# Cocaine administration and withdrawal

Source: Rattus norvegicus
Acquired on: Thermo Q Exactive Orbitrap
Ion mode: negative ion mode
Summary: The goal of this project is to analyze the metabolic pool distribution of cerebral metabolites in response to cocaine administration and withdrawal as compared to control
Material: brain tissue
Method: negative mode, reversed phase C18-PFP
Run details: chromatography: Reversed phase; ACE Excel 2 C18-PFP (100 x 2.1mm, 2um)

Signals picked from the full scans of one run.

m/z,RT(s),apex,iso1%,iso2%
881.0,317,7.3e3,-,-
750.7,317,6.0e3,-,-
639.1,317,2.8e4,-,-
928.4,317,2.7e4,87,-
93.1,317,1.7e4,-,-
722.8,317,1.4e4,-,-
973.8,317,1.3e4,-,-
831.8,317,1.2e4,74,-
743.4,317,1.1e4,-,-
681.5,317,1.0e4,-,-
984.0,317,9.7e3,-,-
925.4,317,9.5e3,-,-
719.9,317,8.8e3,-,-
999.0,317,7.9e3,-,-
809.7,318,2.3e4,-,-
682.5,318,1.6e4,-,-
906.0,318,1.4e4,-,-
715.4,318,1.1e4,-,-
845.6,318,9.7e3,-,-
421.3,318,3.1e4,-,-
698.7,318,2.5e4,-,-
615.2,318,2.1e4,-,-
450.4,318,2.0e4,-,-
651.2,318,1.5e4,-,-
689.7,318,1.4e4,-,-
864.4,318,1.2e4,-,-
840.2,318,6.1e3,-,-
743.9,318,6.0e3,-,-
353.2,318,3.5e4,-,-
978.0,318,1.6e4,-,-
391.4,318,1.2e4,-,-
417.3,318,9.5e3,-,-
688.3,318,8.8e3,-,-
475.5,318,7.1e3,-,-
360.4,319,2.0e4,-,-
661.4,319,1.6e4,-,-
468.3,319,8.0e3,-,-
950.2,319,3.9e4,-,-
939.1,319,3.1e4,-,-
610.3,319,2.5e4,-,-
623.0,319,2.4e4,-,-
674.6,319,2.1e4,-,-
612.6,319,1.7e4,-,-
169.1,319,1.5e4,-,-
972.5,319,1.4e4,-,-
936.4,319,1.3e4,-,-
665.7,319,1.3e4,-,-
389.3,319,1.2e4,-,-
713.5,319,1.0e4,-,-
443.3,319,7.9e3,-,-
709.1,319,7.9e3,-,-
423.4,319,7.6e3,-,-
672.8,320,3.5e4,-,-
386.5,320,3.4e4,-,-
904.4,320,3.1e4,-,-
648.8,320,3.0e4,-,-
659.7,320,2.7e4,-,-
939.6,320,2.6e4,-,-
408.8,320,2.1e4,-,-
590.6,320,1.8e4,-,-
851.2,320,1.6e4,-,-
731.5,320,1.5e4,-,-
401.4,320,1.4e4,-,-
190.3,320,1.4e4,-,-
855.0,320,1.3e4,-,-
449.5,320,1.2e4,-,-
173.0,320,9.3e3,-,-
587.2,320,8.3e3,-,-
373.1,320,7.9e3,-,-
482.3,320,2.1e4,-,-
544.4,320,2.1e4,-,-
121.2,320,2.0e4,-,-
947.3,320,2.0e4,-,-
701.8,320,1.9e4,-,-
337.4,320,1.9e4,-,-
962.2,320,1.8e4,-,-
334.2,320,1.8e4,-,-
477.5,320,1.7e4,-,-
915.8,320,1.5e4,-,-
805.6,320,1.4e4,-,-
717.6,320,3.8e4,-,-
295.1,320,3.6e4,-,-
870.2,320,3.5e4,-,-
673.7,320,3.4e4,-,-
289.4,320,3.1e4,-,-
894.4,320,3.1e4,-,-
846.8,320,2.8e4,-,-
823.1,320,2.6e4,-,-
354.4,320,2.5e4,-,-
879.2,320,2.4e4,-,-
960.1,320,2.3e4,-,-
844.7,320,2.0e4,-,-
428.4,320,1.9e4,-,-
911.1,320,1.8e4,-,-
457.2,320,1.7e4,-,-
643.6,320,1.3e4,-,-
637.7,320,1.3e4,-,-
852.5,320,1.3e4,-,-
981.5,320,9.3e3,-,-
690.6,320,7.6e3,-,-
971.0,321,3.7e4,66,-
836.3,321,3.3e4,-,-
572.5,321,3.1e4,-,-
853.7,321,2.9e4,-,-
964.1,321,2.8e4,-,-
504.1,321,2.7e4,-,-
891.2,321,2.7e4,-,-
679.3,321,2.5e4,-,-
310.3,321,2.4e4,-,-
942.3,321,2.4e4,-,-
379.3,321,2.1e4,-,-
822.2,321,2.0e4,-,-
383.2,321,2.0e4,-,-
92.9,321,1.4e4,-,-
712.6,321,1.3e4,-,-
866.4,321,1.2e4,-,-
922.4,321,1.1e4,-,-
697.6,321,8.6e3,-,-
641.3,321,2.9e4,-,-
115.0,321,2.5e4,-,-
973.2,321,2.5e4,-,-
986.1,321,2.2e4,-,-
685.4,321,2.2e4,-,-
656.9,321,2.0e4,-,-
699.2,321,1.9e4,-,-
609.3,321,1.9e4,-,-
727.7,321,1.8e4,-,-
916.2,321,1.5e4,-,-
617.2,321,3.7e4,-,-
271.3,321,3.4e4,-,-
287.1,321,2.8e4,-,-
701.0,321,2.2e4,-,-
455.4,321,1.1e4,-,-
794.0,321,9.3e3,-,-
315.3,322,3.2e4,-,-
956.2,322,2.8e4,-,-
665.7,322,1.1e4,-,-
881.2,322,1.0e4,-,-
413.4,322,9.5e3,-,-
513.4,322,8.5e3,-,-
167.1,322,7.0e3,-,-
858.6,322,3.7e4,-,-
730.3,322,2.0e4,-,-
203.2,322,1.7e4,-,-
249.4,322,1.3e4,-,-
941.7,322,1.3e4,-,-
692.7,322,1.2e4,-,-
740.7,322,7.9e3,-,-
567.6,322,7.6e3,-,-
499.3,323,2.9e4,52,-
924.2,323,2.9e4,-,-
635.6,323,2.8e4,-,-
532.5,323,2.6e4,-,-
475.4,323,2.6e4,-,-
545.3,323,2.5e4,-,-
361.3,323,2.5e4,-,-
863.3,323,2.4e4,-,-
810.0,323,2.3e4,-,-
363.1,323,2.2e4,-,-
372.7,323,2.0e4,-,-
707.7,323,2.0e4,-,-
786.3,323,1.8e4,60,-
826.9,323,1.6e4,-,-
683.0,323,1.6e4,-,-
456.3,323,1.5e4,-,-
625.2,323,1.5e4,-,-
940.2,323,1.5e4,-,-
534.1,323,1.5e4,-,-
129.0,323,1.4e4,-,-
105.0,323,1.3e4,-,-
964.8,323,1.3e4,-,-
309.4,323,1.1e4,-,-
751.5,323,1.1e4,-,-
384.0,323,9.7e3,-,-
433.6,323,7.7e3,-,-
400.8,323,3.9e4,-,-
979.7,323,3.9e4,-,-
611.5,323,3.8e4,-,-
820.6,323,3.5e4,-,-
748.8,323,3.2e4,65,-
958.1,323,2.9e4,65,-
350.3,323,2.3e4,-,-
501.4,323,2.3e4,-,-
978.8,323,2.2e4,-,-
653.4,323,2.2e4,-,-
360.4,323,2.2e4,-,-
388.8,323,2.1e4,-,-
533.4,323,2.1e4,-,-
972.9,323,2.0e4,-,-
728.6,323,1.9e4,-,-
382.3,323,1.9e4,-,-
570.1,323,1.9e4,-,-
689.0,323,1.9e4,-,-
813.8,323,1.7e4,-,-
971.6,323,1.6e4,-,-
897.5,323,1.6e4,-,-
932.9,323,1.6e4,-,-
935.6,323,1.6e4,92,-
705.4,323,1.5e4,-,-
158.1,323,9.0e3,-,-
